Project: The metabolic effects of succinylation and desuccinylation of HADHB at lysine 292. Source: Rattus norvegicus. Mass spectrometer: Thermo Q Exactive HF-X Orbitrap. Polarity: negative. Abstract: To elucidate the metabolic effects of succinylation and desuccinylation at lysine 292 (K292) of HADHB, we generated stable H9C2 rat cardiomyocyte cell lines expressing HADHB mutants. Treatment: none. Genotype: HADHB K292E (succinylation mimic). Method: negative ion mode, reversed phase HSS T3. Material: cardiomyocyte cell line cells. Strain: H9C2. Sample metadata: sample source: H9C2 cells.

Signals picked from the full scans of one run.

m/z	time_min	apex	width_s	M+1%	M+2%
89.0234	0.12	4.3e7	7	-	-
89.0234	0.25	4.2e7	9	-	-
87.0078	0.25	1.2e7	18	-	-
83.0241	0.33	6.9e6	27	-	-
89.0234	0.43	4.1e7	9	-	-
478.9854	0.61	7.3e6	3	-	-
305.0224	0.65	2.7e8	4	9	2
387.0269	0.65	2.5e8	4	11	3
223.0186	0.65	2.1e8	4	7	2
469.0265	0.65	1.8e8	4	14	4
551.0347	0.65	1.3e8	4	17	4
633.0359	0.65	1.0e8	4	19	6
715.0357	0.65	8.6e7	3	20	5
797.0438	0.65	4.9e7	4	22	-
879.0391	0.65	2.8e7	3	24	-
567.0020	0.65	8.8e6	3	-	-
649.0108	0.65	8.7e6	3	-	-
485.0001	0.65	7.4e6	4	-	-
731.0111	0.65	7.2e6	3	-	-
141.0155	0.66	9.2e8	4	5	1
127.0004	0.66	6.9e6	5	-	-
402.9941	0.68	1.5e8	3	-	-
565.0442	0.68	6.1e7	3	-	-
240.9762	0.68	3.7e7	2	-	-
364.9607	0.68	3.5e7	4	-	-
200.9445	0.68	2.2e7	4	-	-
96.9686	0.69	2.5e9	3	-	-
78.9581	0.69	4.7e8	3	-	-
178.9717	0.69	2.3e8	3	-	-
216.9276	0.69	1.9e8	2	-	-
282.9590	0.69	4.8e7	4	-	-
156.9899	0.69	1.7e7	2	-	-
118.9683	0.70	4.4e7	3	-	-
236.9308	0.70	3.4e7	2	-	-
110.9843	0.70	1.0e7	2	-	-
154.9274	0.71	1.5e8	3	-	-
156.9245	0.71	4.5e7	3	-	-
270.8449	0.71	3.8e7	13	-	-
212.8856	0.71	3.6e7	8	-	-
272.8418	0.71	3.6e7	13	-	-
352.7800	0.71	2.8e7	2	-	-
214.8834	0.71	2.7e7	2	-	-
294.8233	0.71	1.9e7	2	-	-
292.8278	0.71	1.9e7	2	-	-
468.6981	0.71	1.5e7	14	-	-
410.7401	0.71	1.3e7	3	-	-
274.8388	0.71	1.1e7	8	-	-
412.7371	0.71	9.8e6	2	-	-
544.6253	0.73	7.9e6	13	-	-
92.9269	0.74	1.1e9	4	-	-
94.9240	0.74	7.3e8	4	-	-
268.8014	0.75	1.8e8	7	-	-
96.9209	0.75	1.3e8	15	-	-
270.7972	0.75	1.2e8	7	-	-
266.8042	0.75	1.1e8	7	-	-
326.7585	0.75	7.4e7	6	-	-
324.7608	0.75	3.6e7	6	-	-
560.5927	0.75	2.9e7	6	13	88
502.6328	0.75	2.5e7	7	17	75
286.7721	0.75	1.8e7	6	-	-
282.7766	0.75	1.6e7	6	-	-
342.7329	0.75	1.4e7	5	-	-
576.5637	0.75	1.2e7	5	-	-
344.7308	0.75	1.1e7	5	-	-
796.4147	0.75	1.1e7	4	-	-
794.4172	0.75	1.0e7	5	-	-
578.5615	0.75	1.0e7	5	-	-
214.8361	0.75	1.0e7	7	-	-
460.6462	0.75	8.5e6	6	-	-
574.5606	0.75	8.2e6	4	-	-
792.4247	0.75	7.8e6	4	-	-
224.8189	0.75	7.8e6	6	-	-
518.6022	0.75	7.7e6	4	-	-
458.6523	0.75	7.6e6	6	-	-
506.6235	0.75	7.3e6	13	-	-
498.6405	0.75	6.7e6	4	-	-
152.8828	0.76	1.6e8	13	-	-
150.8854	0.76	1.6e8	13	-	-
210.8413	0.76	1.0e8	7	-	-
208.8441	0.76	8.4e7	7	-	-
328.7556	0.76	5.8e7	6	-	-
154.8797	0.76	5.4e7	13	-	-
212.8388	0.76	5.2e7	7	-	-
272.7942	0.76	3.6e7	7	-	-
384.7163	0.76	2.9e7	7	-	-
295.0485	0.76	2.8e7	4	9	35
386.7144	0.76	2.7e7	7	-	-
444.6732	0.76	2.5e7	7	-	-
284.7753	0.76	2.5e7	6	-	-
442.6749	0.76	2.5e7	7	-	-
330.7535	0.76	2.4e7	6	-	-
388.7579	0.76	2.0e7	7	-	-
108.9009	0.76	1.9e7	13	-	-
446.6706	0.76	1.9e7	7	-	-
558.5955	0.76	1.8e7	6	-	-
500.6363	0.76	1.7e7	7	24	-
110.8977	0.76	1.4e7	14	-	-
564.5828	0.76	1.3e7	5	-	-
204.0035	0.76	1.2e7	7	-	-
382.7187	0.76	1.1e7	7	-	-
226.8153	0.76	9.1e6	7	-	-
448.6688	0.76	8.5e6	5	-	-
400.6909	0.76	8.2e6	6	-	-
274.7923	0.76	7.3e6	7	-	-
486.6637	0.76	6.8e6	13	-	-
328.8033	0.77	1.7e7	14	-	-
418.1100	0.77	1.6e7	4	-	-
388.7128	0.77	1.3e7	7	-	-
89.0233	0.77	9.9e6	2	-	-
440.6814	0.77	9.1e6	7	-	-
330.8000	0.79	2.4e7	14	-	-
332.7982	0.79	1.2e7	14	-	-
128.0346	0.80	4.1e7	4	-	-
78.9580	0.80	2.4e7	4	-	-
306.0764	0.80	2.3e7	3	-	-
195.0440	0.80	2.2e7	3	-	-
134.0465	0.80	2.0e7	3	-	-
302.0647	0.80	1.6e7	3	-	-
229.0483	0.80	1.4e7	4	-	-
185.9928	0.80	1.3e7	4	-	-
87.0078	0.80	1.1e7	5	-	-
191.0184	0.80	1.1e7	3	-	-
133.0129	0.80	9.3e6	3	-	-
279.0392	0.80	8.8e6	4	-	-
328.0589	0.80	6.7e6	4	-	-
350.8054	0.81	2.0e7	11	-	-
466.7216	0.81	1.0e7	12	-	-
408.7626	0.81	9.9e6	10	-	-
468.7157	0.81	8.4e6	10	-	-
234.8867	0.82	2.5e7	12	-	-
294.8418	0.82	2.1e7	10	-	-
116.0704	0.82	1.4e7	5	-	-
348.8065	0.82	1.3e7	15	-	-
352.8034	0.82	1.1e7	15	-	-
176.9273	0.82	1.0e7	11	-	-
584.6337	0.82	9.6e6	13	-	-
236.8836	0.82	8.7e6	11	-	-
130.0862	0.82	8.3e6	5	-	-
526.6745	0.82	7.8e6	9	-	-
116.9711	0.84	1.5e8	11	2	34
141.0156	0.84	5.2e7	5	-	-
292.8439	0.84	4.2e7	11	-	-
146.9823	0.84	3.5e7	6	-	-
290.8476	0.84	3.3e7	10	-	-
232.8897	0.84	2.6e7	10	-	-
314.8919	0.84	1.5e7	5	-	-
174.9300	0.84	1.4e7	12	-	-
256.9345	0.84	1.1e7	5	-	-
148.9787	0.84	1.1e7	6	-	-
374.8508	0.84	1.0e7	6	-	-
258.9313	0.84	8.1e6	5	-	-
372.8510	0.84	7.4e6	6	-	-
524.6813	0.84	7.3e6	12	-	-
586.6228	0.84	7.2e6	12	-	-
406.7628	0.84	6.8e6	10	-	-
89.0234	0.85	2.2e8	7	4	1
236.9309	0.85	8.1e6	11	-	-
350.7826	0.86	8.6e6	13	-	-
94.9893	0.87	1.0e7	18	-	-
470.6980	0.87	9.6e6	9	-	-
316.8898	0.95	1.7e7	3	-	-
256.9342	0.95	1.4e7	3	-	-
198.9748	0.95	1.1e7	3	-	-
258.9313	0.95	8.9e6	3	-	-
141.0155	0.96	1.3e8	2	4	-
178.9721	0.96	1.4e7	11	-	-
116.0705	0.96	1.2e7	3	-	-
223.0187	0.96	1.1e7	2	-	-
119.0337	0.96	1.1e7	5	-	-
280.9781	0.96	1.0e7	2	-	-
338.9369	0.96	9.3e6	3	-	-
176.0088	0.96	7.8e6	4	-	-
237.0914	0.97	1.0e8	4	8	3
124.0061	0.97	5.5e7	4	-	-
118.0500	0.97	3.2e7	4	4	-
295.0485	0.97	2.8e7	4	10	39
145.0608	0.97	2.3e7	4	-	-
88.0393	0.97	1.9e7	4	-	-
181.9652	0.97	1.0e7	5	-	-
215.0323	0.99	1.4e8	4	6	30
146.0448	0.99	1.0e8	4	5	-
160.8413	0.99	5.3e7	4	-	-
162.8382	0.99	5.0e7	4	-	-
164.8349	0.99	1.7e7	4	-	-
132.0294	0.99	1.5e7	4	-	-
130.0608	0.99	8.7e6	4	-	-
94.9241	1.00	2.1e8	4	-	-
270.8450	1.00	2.2e7	9	-	-
197.8076	1.00	2.1e7	10	-	-
195.8100	1.00	1.7e7	10	-	-
418.1098	1.00	1.7e7	6	18	32
330.7999	1.00	1.5e7	8	-	-
195.0516	1.00	1.3e7	4	-	-
204.0035	1.00	1.2e7	4	-	-
388.7575	1.00	8.6e6	7	-	-
332.7983	1.00	8.0e6	9	-	-
154.9273	1.01	1.0e8	10	-	-
132.9454	1.01	6.6e7	11	-	-
156.9245	1.01	3.4e7	10	-	-
212.8855	1.01	2.8e7	9	-	-
